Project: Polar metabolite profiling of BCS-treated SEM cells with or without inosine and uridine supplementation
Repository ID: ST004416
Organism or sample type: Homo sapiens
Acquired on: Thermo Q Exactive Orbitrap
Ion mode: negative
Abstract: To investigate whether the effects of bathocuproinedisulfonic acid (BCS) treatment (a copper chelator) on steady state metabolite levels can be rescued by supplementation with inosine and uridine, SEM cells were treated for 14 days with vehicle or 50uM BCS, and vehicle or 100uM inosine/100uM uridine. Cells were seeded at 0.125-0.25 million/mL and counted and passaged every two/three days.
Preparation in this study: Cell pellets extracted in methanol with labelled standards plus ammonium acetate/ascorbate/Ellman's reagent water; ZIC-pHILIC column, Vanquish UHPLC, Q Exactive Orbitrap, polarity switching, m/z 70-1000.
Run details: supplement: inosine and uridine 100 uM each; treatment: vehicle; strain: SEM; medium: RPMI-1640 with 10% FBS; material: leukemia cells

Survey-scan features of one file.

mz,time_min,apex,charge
88.107,3.95,2.5e6,-
306.985,3.97,5.6e8,-
352.971,3.97,1.6e7,-
234.970,3.97,3.5e6,-
273.984,3.97,2.1e6,-
140.983,3.99,2.4e7,-
396.960,4.01,2.8e8,-
87.885,4.01,3.6e7,-
394.999,4.01,1.0e7,-
309.984,4.01,8.6e6,-
812.923,4.01,7.6e6,-
398.967,4.01,6.8e6,-
795.940,4.01,6.1e6,-
321.985,4.01,4.3e6,-
394.762,4.01,4.1e6,-
88.107,4.01,3.7e6,-
159.986,4.03,1.7e6,-
129.021,4.03,1.6e6,-
258.000,4.04,9.6e6,-
175.011,4.04,5.0e6,-
257.955,4.04,4.8e6,-
258.011,4.04,3.8e6,-
394.915,4.04,2.8e6,-
352.981,4.06,3.2e6,-
207.983,4.06,2.3e6,-
256.974,4.08,7.5e6,-
162.003,4.08,6.3e6,-
226.009,4.08,4.7e6,-
228.008,4.08,2.4e6,-
108.004,4.08,2.2e6,-
242.982,4.10,2.0e7,-
124.995,4.10,1.2e7,-
258.977,4.10,8.9e6,-
257.959,4.10,5.9e6,-
258.008,4.10,5.6e6,-
394.922,4.10,4.6e6,-
245.982,4.12,1.1e7,-
87.883,4.12,7.4e6,-
175.487,4.12,4.0e6,-
257.937,4.12,3.4e6,-
188.985,4.12,3.2e6,-
308.981,4.14,5.5e7,-
228.013,4.14,1.5e7,-
395.022,4.14,3.0e6,-
241.974,4.14,2.3e6,-
258.028,4.14,2.3e6,-
259.984,4.16,3.3e8,-
350.975,4.16,1.6e8,1
261.980,4.16,2.9e7,-
258.004,4.16,5.3e6,-
106.997,4.16,4.6e6,-
395.007,4.16,3.7e6,-
286.971,4.16,1.8e6,-
273.976,4.18,6.7e7,-
257.995,4.18,2.2e7,1
193.008,4.18,1.0e7,-
258.092,4.18,9.8e6,-
277.975,4.18,7.4e6,-
395.176,4.18,6.6e6,-
307.003,4.18,3.7e6,-
88.106,4.20,2.9e6,-
201.997,4.22,1.6e6,-
140.983,4.24,2.2e7,-
215.995,4.24,7.1e6,-
228.979,4.24,6.8e6,-
176.018,4.24,1.8e6,-
217.987,4.26,1.2e7,-
260.969,4.26,2.8e6,-
212.984,4.27,4.5e6,-
206.991,4.27,3.0e6,-
87.885,4.29,2.6e7,-
306.971,4.29,5.3e6,-
310.977,4.29,1.7e6,-
153.998,4.31,2.8e8,-
197.987,4.31,1.5e8,-
169.993,4.31,1.4e8,-
307.989,4.31,7.1e7,-
174.985,4.31,2.6e7,-
155.994,4.31,1.4e7,-
394.922,4.31,3.4e6,-
155.977,4.31,2.6e6,-
257.959,4.33,4.4e6,-
173.007,4.33,3.0e6,-
258.024,4.33,2.8e6,-
164.019,4.33,2.7e6,-
178.988,4.33,1.6e6,-
172.024,4.35,1.1e7,1
257.963,4.35,9.3e6,-
244.973,4.35,8.5e6,-
185.970,4.35,5.8e6,-
130.088,4.35,2.0e6,-
260.980,4.37,4.3e7,-
261.996,4.37,6.6e6,-
111.996,4.37,5.7e6,-
226.009,4.37,5.3e6,-
175.983,4.37,2.9e6,-
196.980,4.39,2.9e7,-
257.992,4.39,2.0e7,1
394.986,4.39,1.3e7,-
225.997,4.39,3.8e6,-
257.935,4.39,2.5e6,-
122.992,4.41,6.2e7,-
203.995,4.41,9.4e6,-
257.871,4.41,8.8e6,-
124.000,4.41,7.0e6,-
394.756,4.41,6.1e6,-
258.095,4.41,5.2e6,-
259.970,4.41,4.6e6,-
278.983,4.41,3.9e6,-
189.980,4.41,2.7e6,-
138.944,4.41,2.2e6,-
200.984,4.41,2.0e6,-
155.990,4.41,1.8e6,-
87.885,4.43,2.9e7,-
198.991,4.43,1.3e7,1
107.992,4.43,8.9e6,-
106.997,4.43,5.8e6,-
174.003,4.43,3.8e6,-
138.993,4.43,3.7e6,-
395.994,4.43,3.0e6,-
235.978,4.43,2.9e6,-
305.978,4.43,1.9e6,-
87.883,4.45,8.7e6,-
226.009,4.45,5.7e6,-
112.988,4.45,3.9e6,-
307.000,4.45,2.5e6,-
286.971,4.45,2.1e6,-
78.906,4.45,1.7e6,-
395.173,4.47,5.7e6,-
123.996,4.47,4.8e6,-
138.982,4.47,3.2e6,-
794.938,4.49,1.8e7,-
394.930,4.49,7.6e6,-
138.969,4.49,2.5e6,-
167.989,4.49,1.9e6,-
88.218,4.49,1.9e6,-
230.982,4.50,1.2e7,-
308.990,4.50,8.2e6,-
214.996,4.50,3.5e6,-
273.969,4.50,1.9e6,-
154.998,4.52,2.7e6,-
216.979,4.54,9.1e6,-
205.975,4.54,3.8e6,-
353.974,4.54,2.3e6,-
233.977,4.54,2.0e6,-
397.963,4.56,4.4e7,-
305.970,4.56,5.9e6,-
257.955,4.56,5.7e6,-
394.915,4.56,4.2e6,-
212.018,4.56,2.9e6,-
215.988,4.56,1.9e6,-
260.992,4.58,3.5e7,-
261.973,4.58,6.9e6,-
232.993,4.58,5.2e6,-
232.986,4.58,4.3e6,-
792.939,4.60,1.7e8,1
398.956,4.60,7.6e6,-
171.016,4.60,7.0e6,-
262.988,4.60,4.3e6,-
88.107,4.60,4.0e6,-
88.108,4.60,2.0e6,-
139.991,4.62,2.7e7,-
87.997,4.62,1.1e7,-
94.996,4.62,4.8e6,-
258.008,4.62,4.8e6,-
395.015,4.62,4.4e6,-
197.978,4.62,3.8e6,-
243.985,4.62,2.8e6,-
189.980,4.64,2.9e6,-
394.992,4.66,1.9e7,-
204.979,4.66,7.9e6,-
257.959,4.66,4.9e6,-
140.983,4.68,2.1e7,-
151.982,4.68,9.7e6,-
277.996,4.68,4.4e6,-
152.985,4.68,3.2e6,-
140.992,4.68,2.8e6,-
173.007,4.68,2.2e6,-
394.965,4.70,3.0e9,1
790.941,4.70,7.3e8,1
276.988,4.70,2.8e7,-
306.967,4.70,6.5e6,-
152.986,4.70,3.7e6,-
106.997,4.72,6.9e6,-
98.743,4.72,6.3e6,-
305.978,4.72,1.8e6,-
138.021,4.73,2.7e7,-
170.996,4.73,1.0e7,-
171.989,4.73,8.1e6,-
257.868,4.73,6.8e6,-
791.016,4.73,3.9e6,-
139.031,4.73,1.7e6,-
189.992,4.75,3.2e6,-
258.977,4.77,8.4e6,-
258.088,4.77,4.4e6,-
307.003,4.77,3.7e6,-
395.167,4.77,3.2e6,-
229.016,4.77,2.1e6,-
155.001,4.79,1.8e7,-
151.982,4.79,8.4e6,-
